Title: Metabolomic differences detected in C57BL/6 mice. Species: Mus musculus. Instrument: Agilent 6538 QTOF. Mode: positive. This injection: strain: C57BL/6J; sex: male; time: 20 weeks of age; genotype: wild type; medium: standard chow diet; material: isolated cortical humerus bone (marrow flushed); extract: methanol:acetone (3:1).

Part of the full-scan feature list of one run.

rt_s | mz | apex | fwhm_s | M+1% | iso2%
308 | 195.972 | 4.6e3 | 11 | - | -
308 | 472.194 | 4.3e3 | 11 | - | -
308 | 355.043 | 4.2e3 | 10 | - | -
308 | 434.243 | 4.1e3 | 11 | - | -
308 | 322.184 | 3.8e3 | 11 | - | -
308 | 265.105 | 3.7e3 | 12 | - | -
308 | 114.088 | 3.6e3 | 41 | - | -
308 | 525.293 | 3.4e3 | 15 | - | -
308 | 254.133 | 3.1e3 | 8 | - | -
308 | 175.118 | 2.6e3 | 23 | - | -
308 | 289.202 | 2.4e3 | 10 | - | -
308 | 750.421 | 2.3e3 | 14 | - | -
308 | 227.063 | 2.1e3 | 7 | - | -
308 | 641.296 | 2.1e3 | 10 | - | -
308 | 504.281 | 2.0e3 | 23 | - | -
308 | 271.026 | 1.8e3 | 20 | - | -
308 | 484.318 | 1.6e3 | 11 | - | -
310 | 150.123 | 8.8e3 | 104 | - | -
310 | 547.279 | 8.4e3 | 11 | - | -
310 | 260.190 | 3.9e3 | 10 | - | -
310 | 304.171 | 3.9e3 | 16 | - | -
310 | 316.225 | 3.7e3 | 7 | - | -
310 | 549.258 | 3.5e3 | 5 | - | -
310 | 742.430 | 3.1e3 | 10 | - | -
310 | 510.210 | 2.3e3 | 15 | - | -
310 | 868.541 | 2.2e3 | 12 | - | -
310 | 882.554 | 2.2e3 | 8 | - | -
310 | 860.526 | 2.2e3 | 20 | - | -
310 | 520.275 | 2.1e3 | 16 | - | -
310 | 351.044 | 1.9e3 | 12 | - | -
310 | 497.261 | 1.6e3 | 14 | - | -
310 | 374.261 | 1.5e3 | 5 | - | -
310 | 416.278 | 1.5e3 | 8 | - | -
311 | 488.229 | 9.5e3 | 12 | 25 | -
311 | 166.128 | 7.5e3 | 14 | - | -
311 | 406.123 | 4.8e3 | 12 | - | -
311 | 310.052 | 4.3e3 | 16 | - | -
311 | 348.007 | 4.2e3 | 20 | - | -
311 | 519.245 | 3.3e3 | 15 | - | -
311 | 430.295 | 2.3e3 | 7 | - | -
